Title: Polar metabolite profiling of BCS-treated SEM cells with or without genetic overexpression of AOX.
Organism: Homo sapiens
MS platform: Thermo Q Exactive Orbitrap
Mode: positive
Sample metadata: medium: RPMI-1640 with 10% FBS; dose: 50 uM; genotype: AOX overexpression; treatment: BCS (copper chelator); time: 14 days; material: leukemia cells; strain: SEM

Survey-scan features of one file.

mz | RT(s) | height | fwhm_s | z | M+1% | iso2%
137.096 | 313 | 4.4e4 | 18 | - | - | -
127.050 | 313 | 4.1e4 | 12 | - | - | -
413.966 | 315 | 4.6e5 | 64 | - | - | -
169.122 | 315 | 3.7e4 | 20 | - | - | -
758.211 | 316 | 4.6e4 | 23 | - | - | -
200.175 | 316 | 3.9e4 | 10 | - | - | -
71.085 | 316 | 3.7e4 | 29 | - | - | -
283.189 | 316 | 3.7e4 | 19 | - | - | -
89.996 | 318 | 4.2e5 | 48 | - | - | -
380.961 | 318 | 1.7e5 | 50 | - | - | -
89.995 | 318 | 1.4e5 | 56 | - | - | -
90.054 | 318 | 5.3e4 | 26 | - | - | -
167.033 | 318 | 4.3e4 | 56 | - | - | -
157.133 | 318 | 4.1e4 | 13 | - | - | -
274.273 | 318 | 3.8e4 | 18 | - | - | -
130.086 | 318 | 3.6e4 | 15 | - | - | -
173.091 | 319 | 3.2e5 | 16 | - | - | -
184.006 | 319 | 1.7e5 | 97 | - | - | -
90.108 | 319 | 1.4e5 | 48 | - | - | -
123.080 | 319 | 1.4e5 | 10 | - | - | -
786.590 | 319 | 1.3e5 | 9 | - | - | -
290.268 | 319 | 4.6e4 | 15 | - | - | -
332.147 | 319 | 4.3e4 | 13 | - | - | -
247.087 | 319 | 4.0e4 | 13 | - | - | -
156.101 | 319 | 3.7e4 | 35 | - | - | -
159.185 | 319 | 3.6e4 | 12 | - | - | -
830.897 | 321 | 6.9e4 | 59 | - | - | -
362.971 | 321 | 6.6e4 | 32 | - | - | -
115.050 | 321 | 3.8e4 | 19 | - | - | -
141.110 | 322 | 6.5e4 | 13 | - | - | -
380.983 | 322 | 4.3e4 | 12 | - | - | -
344.225 | 322 | 4.3e4 | 13 | - | - | -
762.587 | 322 | 4.1e4 | 9 | - | - | -
213.148 | 322 | 3.8e4 | 9 | - | - | -
338.017 | 324 | 4.0e4 | 9 | - | - | -
116.143 | 324 | 4.0e4 | 25 | - | - | -
283.174 | 325 | 3.7e4 | 15 | - | - | -
277.199 | 325 | 3.5e4 | 12 | - | - | -
320.998 | 326 | 6.3e4 | 72 | - | - | -
165.995 | 326 | 4.7e4 | 28 | - | - | -
414.977 | 328 | 1.8e5 | 59 | - | - | -
442.035 | 328 | 9.2e4 | 22 | - | - | -
233.174 | 328 | 3.9e4 | 15 | - | - | -
86.096 | 329 | 6.0e5 | 6 | - | - | -
459.973 | 329 | 5.8e4 | 45 | - | - | -
396.977 | 331 | 2.3e5 | 72 | - | - | -
103.500 | 331 | 1.8e5 | 10 | - | - | -
350.984 | 331 | 1.4e5 | 48 | - | - | -
366.984 | 331 | 1.2e5 | 54 | - | - | -
144.101 | 331 | 8.1e4 | 26 | - | - | -
90.218 | 331 | 5.3e4 | 45 | - | - | -
103.750 | 331 | 4.2e4 | 66 | - | - | -
110.060 | 331 | 3.5e4 | 23 | - | - | -
127.061 | 332 | 3.2e5 | 6 | - | - | -
164.055 | 332 | 6.5e4 | 26 | - | - | -
417.995 | 335 | 2.3e5 | 66 | - | - | -
413.774 | 335 | 1.9e5 | 35 | - | - | -
414.220 | 335 | 1.7e5 | 57 | - | - | -
814.967 | 335 | 7.1e4 | 51 | - | - | -
250.999 | 335 | 6.3e4 | 248 | - | - | -
141.091 | 335 | 3.5e4 | 23 | - | - | -
379.970 | 337 | 2.8e5 | 62 | - | - | -
414.226 | 337 | 2.2e5 | 44 | 1 | 25 | -
103.500 | 337 | 1.9e5 | 10 | - | - | -
182.190 | 337 | 7.4e4 | 16 | - | - | -
103.750 | 337 | 4.3e4 | 7 | - | - | -
415.029 | 338 | 1.0e5 | 9 | - | - | -
128.045 | 338 | 7.4e4 | 25 | - | - | -
392.982 | 338 | 6.7e4 | 76 | - | - | -
397.979 | 338 | 6.3e4 | 22 | - | - | -
134.108 | 338 | 4.2e4 | 9 | - | - | -
354.012 | 338 | 3.9e4 | 32 | - | - | -
90.219 | 338 | 3.9e4 | 28 | - | - | -
94.065 | 338 | 3.9e4 | 32 | - | - | -
395.991 | 338 | 3.8e4 | 25 | - | - | -
192.086 | 340 | 1.2e5 | 37 | - | - | -
382.014 | 340 | 5.8e4 | 19 | - | - | -
367.987 | 340 | 3.6e4 | 15 | - | - | -
371.099 | 340 | 3.5e4 | 9 | - | - | -
198.087 | 341 | 1.2e5 | 9 | - | - | -
133.085 | 341 | 3.5e4 | 53 | - | - | -
528.073 | 343 | 4.0e5 | 18 | 1 | 28 | 13
535.090 | 343 | 3.1e5 | 16 | - | - | -
403.002 | 343 | 2.4e5 | 10 | - | - | -
394.014 | 343 | 2.3e5 | 9 | 1 | 19 | -
275.087 | 343 | 1.9e5 | 22 | - | - | -
160.042 | 343 | 9.5e4 | 7 | - | - | -
171.076 | 343 | 8.7e4 | 9 | - | - | -
511.136 | 343 | 7.3e4 | 7 | - | - | -
581.006 | 343 | 6.7e4 | 12 | - | - | -
91.054 | 343 | 6.4e4 | 61 | - | - | -
304.065 | 343 | 6.1e4 | 12 | - | - | -
239.065 | 343 | 4.5e4 | 9 | - | - | -
139.126 | 343 | 4.5e4 | 10 | - | - | -
139.162 | 343 | 4.3e4 | 13 | - | - | -
431.090 | 344 | 6.0e5 | 10 | 1 | 16 | -
491.981 | 344 | 2.9e5 | 128 | - | - | -
309.125 | 344 | 2.8e5 | 7 | - | - | -
631.797 | 344 | 2.4e5 | 9 | - | - | -
438.058 | 344 | 2.3e5 | 12 | - | - | -
454.052 | 344 | 2.1e5 | 7 | - | - | -
398.974 | 344 | 2.0e5 | 9 | - | - | -
141.065 | 344 | 1.9e5 | 9 | - | - | -
329.059 | 344 | 9.6e4 | 6 | - | - | -
697.013 | 344 | 9.2e4 | 18 | - | - | -
188.091 | 344 | 8.9e4 | 9 | - | - | -
142.086 | 344 | 6.9e4 | 102 | - | - | -
132.061 | 344 | 4.6e4 | 9 | - | - | -
127.050 | 344 | 4.3e4 | 24 | - | - | -
132.142 | 344 | 4.3e4 | 16 | - | - | -
350.001 | 345 | 2.0e5 | 53 | - | - | -
348.992 | 345 | 2.0e5 | 18 | - | - | -
153.042 | 345 | 2.0e5 | 81 | - | - | -
382.999 | 345 | 2.0e5 | 48 | - | - | -
672.826 | 345 | 1.4e5 | 7 | - | - | -
346.977 | 345 | 1.2e5 | 73 | - | - | -
526.020 | 345 | 7.0e4 | 12 | - | - | -
245.076 | 345 | 6.8e4 | 21 | - | - | -
192.065 | 345 | 6.0e4 | 9 | - | - | -
117.091 | 345 | 5.9e4 | 160 | - | - | -
127.065 | 345 | 5.6e4 | 18 | - | - | -
76.075 | 345 | 5.0e4 | 9 | - | - | -
332.998 | 345 | 4.4e4 | 62 | - | - | -
137.096 | 345 | 4.2e4 | 21 | - | - | -
159.112 | 345 | 4.0e4 | 12 | - | - | -
271.037 | 347 | 2.4e5 | 12 | - | - | -
353.004 | 347 | 1.2e5 | 24 | - | - | -
140.016 | 347 | 7.6e4 | 44 | - | - | -
122.005 | 347 | 7.6e4 | 18 | - | - | -
745.866 | 347 | 7.1e4 | 6 | - | - | -
403.303 | 347 | 5.8e4 | 34 | - | - | -
197.044 | 347 | 5.2e4 | 10 | - | - | -
363.025 | 347 | 4.9e4 | 13 | - | - | -
207.159 | 347 | 4.6e4 | 16 | - | - | -
142.050 | 347 | 4.6e4 | 10 | - | - | -
339.025 | 348 | 4.7e5 | 21 | 1 | 16 | -
352.017 | 348 | 4.5e5 | 21 | - | - | -
215.054 | 348 | 3.9e5 | 13 | - | - | -
209.091 | 348 | 2.2e5 | 12 | - | - | -
128.058 | 348 | 1.7e5 | 13 | - | - | -
436.929 | 348 | 1.3e5 | 19 | - | - | -
293.040 | 348 | 1.1e5 | 19 | - | - | -
680.472 | 348 | 1.1e5 | 59 | 1 | 65 | -
163.071 | 348 | 1.0e5 | 21 | - | - | -
289.136 | 348 | 9.9e4 | 10 | - | - | -
252.086 | 348 | 7.2e4 | 19 | - | - | -
339.034 | 348 | 7.0e4 | 27 | - | - | -
337.009 | 348 | 6.9e4 | 22 | - | - | -
126.053 | 348 | 6.6e4 | 7 | - | - | -
346.147 | 348 | 6.5e4 | 27 | - | - | -
151.008 | 348 | 6.2e4 | 18 | - | - | -
123.013 | 348 | 6.2e4 | 24 | - | - | -
123.099 | 348 | 5.3e4 | 16 | - | - | -
180.145 | 348 | 5.3e4 | 15 | - | - | -
136.075 | 348 | 5.3e4 | 29 | - | - | -
365.204 | 348 | 5.2e4 | 16 | - | - | -
813.676 | 348 | 4.5e4 | 12 | - | - | -
239.138 | 350 | 5.5e5 | 69 | - | - | -
287.086 | 350 | 2.9e5 | 16 | - | - | -
266.087 | 350 | 2.8e5 | 22 | - | - | -
760.575 | 350 | 1.9e5 | 35 | 1 | 53 | 29
732.997 | 350 | 1.3e5 | 18 | 1 | 33 | -
691.988 | 350 | 8.9e4 | 12 | - | - | -
90.547 | 350 | 8.4e4 | 12 | - | - | -
276.194 | 350 | 6.4e4 | 61 | - | - | -
208.169 | 350 | 5.5e4 | 13 | - | - | -
343.111 | 350 | 5.2e4 | 10 | - | - | -
787.595 | 350 | 5.1e4 | 16 | - | - | -
283.189 | 350 | 4.5e4 | 9 | - | - | -
285.205 | 350 | 3.7e4 | 26 | - | - | -
284.098 | 351 | 1.7e5 | 19 | - | - | -
173.055 | 351 | 1.5e5 | 30 | - | - | -
150.000 | 351 | 1.3e5 | 24 | - | - | -
214.180 | 351 | 8.7e4 | 70 | - | - | -
703.567 | 351 | 6.7e4 | 18 | - | - | -
189.039 | 351 | 6.4e4 | 24 | - | - | -
746.563 | 351 | 6.2e4 | 30 | - | - | -
184.112 | 351 | 5.9e4 | 33 | - | - | -
227.211 | 351 | 4.4e4 | 13 | - | - | -
191.027 | 351 | 4.2e4 | 21 | - | - | -
275.030 | 351 | 3.7e4 | 19 | - | - | -
214.032 | 351 | 3.7e4 | 15 | - | - | -
250.987 | 353 | 2.6e5 | 66 | - | - | -
788.608 | 353 | 2.1e5 | 35 | 1 | 56 | -
245.065 | 353 | 1.5e5 | 18 | - | - | -
106.086 | 353 | 1.3e5 | 16 | - | - | -
189.050 | 353 | 1.2e5 | 18 | - | - | -
252.049 | 353 | 5.9e4 | 16 | - | - | -
270.102 | 353 | 5.7e4 | 12 | - | - | -
338.017 | 353 | 4.6e4 | 29 | - | - | -
277.199 | 353 | 3.9e4 | 13 | - | - | -
263.075 | 354 | 4.3e5 | 21 | 1 | 14 | -
283.037 | 354 | 2.9e5 | 58 | 1 | 15 | -
130.086 | 354 | 2.2e5 | 18 | - | - | -
663.449 | 354 | 1.7e5 | 61 | - | - | -
207.061 | 354 | 9.4e4 | 19 | - | - | -
786.591 | 354 | 8.9e4 | 35 | - | - | -
200.164 | 354 | 8.1e4 | 70 | - | - | -
188.055 | 354 | 7.9e4 | 31 | - | - | -
361.122 | 354 | 7.9e4 | 29 | - | - | -
